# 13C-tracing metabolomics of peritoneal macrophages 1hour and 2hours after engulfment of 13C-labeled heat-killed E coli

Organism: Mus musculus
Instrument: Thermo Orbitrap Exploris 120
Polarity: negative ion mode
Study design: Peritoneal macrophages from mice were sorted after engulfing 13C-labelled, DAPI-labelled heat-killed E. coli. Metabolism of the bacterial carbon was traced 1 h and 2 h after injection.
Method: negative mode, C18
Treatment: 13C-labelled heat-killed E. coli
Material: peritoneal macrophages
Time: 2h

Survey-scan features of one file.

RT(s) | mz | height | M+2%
133 | 365.218 | 4.2e7 | -
133 | 305.197 | 3.5e7 | 1
133 | 533.406 | 1.8e7 | -
133 | 425.185 | 6.5e6 | -
133 | 271.228 | 4.5e6 | -
133 | 136.892 | 4.2e6 | -
133 | 411.170 | 4.1e6 | -
133 | 449.294 | 3.2e6 | -
133 | 361.278 | 3.0e6 | -
133 | 306.197 | 2.8e6 | -
133 | 473.385 | 2.4e6 | -
133 | 617.482 | 1.2e6 | -
133 | 454.274 | 9.2e5 | -
133 | 283.264 | 8.9e5 | -
133 | 97.328 | 8.8e5 | -
133 | 427.182 | 6.9e5 | -
133 | 353.207 | 5.8e5 | -
133 | 593.373 | 1.7e6 | -
133 | 327.254 | 1.5e6 | -
133 | 865.502 | 1.5e6 | -
133 | 611.402 | 1.3e6 | -
133 | 687.579 | 6.0e5 | -
133 | 779.590 | 5.5e5 | -
134 | 366.222 | 6.0e6 | -
134 | 407.266 | 2.6e6 | -
134 | 426.188 | 1.0e6 | -
134 | 313.238 | 9.3e5 | -
134 | 653.358 | 6.5e5 | -
134 | 467.287 | 1.2e7 | 7
134 | 391.315 | 6.5e6 | -
134 | 145.963 | 1.9e6 | -
134 | 535.403 | 9.7e5 | -
134 | 762.529 | 9.3e5 | -
134 | 782.498 | 6.3e5 | -
134 | 702.597 | 6.1e5 | -
134 | 841.502 | 1.0e6 | -
134 | 389.326 | 1.8e6 | -
134 | 269.212 | 1.1e6 | -
135 | 117.929 | 2.3e6 | -
135 | 392.309 | 2.2e6 | -
135 | 701.594 | 1.3e6 | -
135 | 533.352 | 1.1e6 | -
135 | 535.413 | 1.1e6 | -
135 | 451.291 | 9.2e5 | -
135 | 611.384 | 5.9e5 | -
135 | 814.560 | 5.5e5 | -
135 | 116.929 | 2.1e7 | -
135 | 810.529 | 1.7e7 | 14
135 | 788.546 | 5.9e6 | 12
135 | 760.514 | 5.6e6 | -
135 | 836.545 | 4.7e6 | -
135 | 838.561 | 3.6e6 | -
135 | 817.502 | 3.0e6 | 17
135 | 834.529 | 2.8e6 | -
135 | 734.498 | 1.8e6 | -
135 | 766.539 | 1.6e6 | -
135 | 758.498 | 7.7e5 | -
135 | 594.376 | 7.3e5 | -
135 | 784.513 | 7.1e5 | -
135 | 90.059 | 6.1e5 | -
136 | 117.929 | 2.6e6 | -
136 | 389.288 | 6.3e5 | -
136 | 867.518 | 8.2e5 | -
136 | 734.534 | 7.3e5 | -
136 | 735.501 | 6.6e5 | -
136 | 134.895 | 9.5e6 | -
137 | 470.261 | 1.3e6 | -
137 | 417.172 | 5.9e5 | -
137 | 136.892 | 3.2e6 | -
137 | 185.155 | 1.9e6 | -
137 | 515.450 | 9.0e5 | -
137 | 297.244 | 1.2e6 | -
137 | 437.128 | 8.4e5 | -
137 | 793.503 | 7.3e5 | -
137 | 117.929 | 3.9e6 | -
137 | 135.945 | 6.0e5 | -
138 | 116.929 | 3.1e7 | -
138 | 366.222 | 2.7e6 | -
138 | 869.534 | 1.7e6 | 26
138 | 881.519 | 6.3e5 | -
138 | 329.288 | 1.2e6 | -
138 | 339.200 | 1.0e6 | -
138 | 769.502 | 8.3e5 | -
138 | 199.170 | 6.2e5 | -
139 | 342.178 | 3.5e6 | -
139 | 429.214 | 1.1e6 | -
139 | 165.041 | 1.0e6 | -
139 | 423.074 | 7.7e5 | 42
139 | 840.570 | 6.6e5 | -
139 | 87.393 | 6.0e5 | -
140 | 819.518 | 6.4e6 | 12
140 | 116.929 | 3.4e7 | -
140 | 426.188 | 6.1e5 | -
140 | 845.534 | 6.1e5 | -
141 | 857.518 | 7.4e6 | -
141 | 723.497 | 7.0e5 | -
141 | 114.934 | 1.8e6 | -
141 | 883.534 | 6.7e6 | -
141 | 117.929 | 4.0e6 | -
141 | 118.927 | 1.2e6 | -
